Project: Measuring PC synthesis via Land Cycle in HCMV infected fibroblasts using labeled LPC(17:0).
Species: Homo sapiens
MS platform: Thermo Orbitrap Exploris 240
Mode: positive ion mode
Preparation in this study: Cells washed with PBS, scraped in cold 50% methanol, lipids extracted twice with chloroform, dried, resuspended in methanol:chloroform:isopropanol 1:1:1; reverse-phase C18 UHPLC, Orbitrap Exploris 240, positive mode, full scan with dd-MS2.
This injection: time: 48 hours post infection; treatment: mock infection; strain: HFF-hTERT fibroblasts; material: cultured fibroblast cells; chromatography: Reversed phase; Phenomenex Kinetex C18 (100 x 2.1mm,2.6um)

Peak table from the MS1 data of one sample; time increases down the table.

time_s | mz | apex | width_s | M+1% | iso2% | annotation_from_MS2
401 | 360.0279 | 7.9e5 | 4 | 5 | - |
401 | 880.5895 | 7.8e5 | 10 | 53 | 17 |
401 | 1040.7078 | 1.5e6 | 4 | 61 | 25 |
401 | 716.5218 | 1.2e6 | 16 | 35 | - | C39H75NO8P+
401 | 1062.6895 | 9.9e5 | 4 | 60 | 22 |
402 | 531.4076 | 8.6e5 | 4 | 37 | - | C30H59O5S+
403 | 764.6388 | 2.9e6 | 6 | 51 | 13 |
404 | 715.5740 | 4.7e6 | 8 | 44 | 9 |
404 | 904.5893 | 4.4e6 | 5 | 58 | 17 |
404 | 909.5447 | 3.3e6 | 5 | 55 | 16 |
404 | 692.5218 | 2.7e6 | 10 | 46 | 11 | C37H74NO8P [M+H]+
404 | 627.5343 | 2.1e6 | 5 | 54 | 9 |
404 | 887.5633 | 1.7e6 | 5 | 53 | 14 |
404 | 931.5267 | 9.3e5 | 4 | 49 | - |
405 | 535.3966 | 2.6e6 | 11 | - | - |
406 | 530.4413 | 9.4e6 | 9 | 29 | 5 |
406 | 730.5373 | 8.7e6 | 22 | 46 | - |
406 | 614.5349 | 6.4e6 | 10 | 47 | 16 |
406 | 369.2998 | 4.7e6 | 9 | 23 | 3 | C22H41O4+
406 | 691.5745 | 1.2e6 | 7 | 40 | 11 |
406 | 600.5194 | 1.2e6 | 10 | 41 | - |
406 | 722.5535 | 9.4e5 | 4 | 40 | - |
406 | 700.5717 | 9.3e5 | 4 | 42 | - |
406 | 572.4881 | 7.8e5 | 10 | 42 | - |
406 | 754.5365 | 7.0e5 | 11 | - | - |
407 | 892.5892 | 4.2e6 | 5 | 47 | 16 |
407 | 897.5447 | 3.1e6 | 5 | 48 | 12 |
407 | 591.5343 | 2.0e6 | 5 | 40 | 8 | C38H71O4+
407 | 868.5893 | 1.8e6 | 5 | 51 | 16 |
407 | 873.5447 | 1.8e6 | 5 | 48 | - |
407 | 875.5636 | 1.4e6 | 5 | 57 | 20 |
407 | 851.5628 | 9.3e5 | 5 | 59 | 24 |
408 | 784.5081 | 7.8e5 | 15 | - | - |
409 | 703.5739 | 1.3e8 | 8 | 44 | 10 |
409 | 742.5372 | 2.6e6 | 12 | 46 | - |
409 | 536.4000 | 9.6e5 | 10 | - | - |
409 | 729.5700 | 8.5e5 | 7 | 43 | - |
410 | 725.5559 | 1.2e7 | 7 | 40 | 10 |
410 | 720.5438 | 1.4e6 | 14 | - | - |
410 | 793.5429 | 1.1e6 | 8 | 44 | 15 |
410 | 702.5064 | 8.6e5 | 9 | - | - | C38H73NO8P+
411 | 723.5686 | 2.1e6 | 17 | - | - |
411 | 732.5434 | 9.6e5 | 15 | 24 | - |
413 | 718.5373 | 1.3e7 | 16 | 43 | - |
413 | 492.4773 | 8.3e5 | 3 | 36 | - |
414 | 894.6050 | 7.7e5 | 7 | 68 | - |
415 | 586.5038 | 1.5e7 | 6 | 38 | 6 | C34H64O6 [M+NH4]+
415 | 670.5976 | 9.9e6 | 6 | 41 | 10 |
415 | 397.3312 | 4.9e6 | 7 | 26 | 3 |
415 | 591.4591 | 4.4e6 | 7 | 37 | 7 |
415 | 656.5820 | 1.5e6 | 6 | 46 | 8 |
415 | 628.5506 | 1.4e6 | 7 | - | - |
415 | 607.4332 | 9.0e5 | 6 | 33 | - |
415 | 899.5603 | 6.6e5 | 7 | 57 | - |
416 | 425.3624 | 5.3e6 | 6 | 25 | 4 |
416 | 724.5719 | 9.5e5 | 16 | 36 | - |
418 | 711.5686 | 1.1e6 | 12 | 53 | 13 |
419 | 706.5374 | 1.7e7 | 11 | 41 | 9 | C38H76NO8P [M+H]+
419 | 729.5897 | 2.6e6 | 11 | 43 | - | SM 36:2;O2, C41H81N2O6P [M+H]+
419 | 768.5518 | 1.0e6 | 13 | 70 | - |
420 | 911.5602 | 3.2e6 | 5 | 51 | 14 |
420 | 727.5717 | 3.2e6 | 8 | 48 | 8 |
420 | 776.5214 | 9.1e5 | 9 | 49 | - |
421 | 736.5693 | 1.7e6 | 4 | 31 | - |
421 | 696.5764 | 8.8e5 | 4 | 53 | - |
421 | 887.5605 | 8.6e5 | 5 | 47 | - |
421 | 933.5421 | 7.6e5 | 5 | 50 | - |
422 | 705.5898 | 4.3e7 | 9 | 46 | 10 | C39H82N2O6P+
422 | 906.6049 | 7.9e6 | 6 | 49 | 13 | PI 38:3, C47H85O13P [M+NH4]+
422 | 629.5497 | 4.1e6 | 6 | 40 | 15 |
422 | 889.5785 | 2.9e6 | 6 | 57 | - |
422 | 714.5870 | 2.3e6 | 4 | 44 | 12 | HexCer 35:1;O2, C41H79NO8 [M+H]+
422 | 518.4928 | 2.0e6 | 5 | 34 | - | C34H64NO2+
422 | 882.6049 | 1.9e6 | 4 | 47 | 18 |
422 | 865.5777 | 9.0e5 | 5 | 65 | 21 |
423 | 605.5499 | 1.8e6 | 5 | 40 | - |
423 | 1237.8137 | 1.5e6 | 4 | 75 | 29 |
423 | 690.5062 | 1.4e6 | 11 | 45 | - |
423 | 728.5206 | 1.3e6 | 11 | - | - |
423 | 838.5585 | 7.8e5 | 7 | - | - |
423 | 767.5576 | 7.5e5 | 7 | - | - |
423 | 762.5868 | 6.7e5 | 10 | - | - |
423 | 744.5528 | 3.3e7 | 12 | 46 | 11 |
423 | 756.5526 | 7.9e6 | 11 | 57 | - |
423 | 749.5840 | 7.0e6 | 21 | 39 | 13 |
423 | 762.5267 | 1.9e6 | 7 | 62 | - |
423 | 798.5244 | 1.2e6 | 15 | 53 | - | C41H78NO10P [M+Na]+
424 | 717.5895 | 1.1e8 | 6 | 44 | 9 | C40H81N2O6P [M+H]+
424 | 776.5423 | 8.0e6 | 6 | 52 | 13 | PS 35:1, C41H78NO10P [M+H]+
424 | 781.5736 | 3.6e6 | 7 | 27 | - |
424 | 591.5342 | 2.0e6 | 5 | 49 | - | C38H72O5 [M+H-H2O]+
424 | 812.5416 | 1.5e6 | 6 | 55 | - |
424 | 807.5849 | 1.4e6 | 4 | 58 | - |
424 | 836.5419 | 1.3e6 | 6 | 50 | - | C46H79NO10P+
424 | 818.5678 | 1.0e6 | 8 | 52 | 25 |
424 | 369.3515 | 9.3e5 | 5 | 33 | - |
424 | 932.6201 | 8.9e5 | 5 | 58 | - |
424 | 497.3578 | 8.4e5 | 5 | 41 | - |
424 | 865.6998 | 8.2e5 | 4 | - | - |
425 | 732.5528 | 1.0e8 | 12 | 45 | 10 |
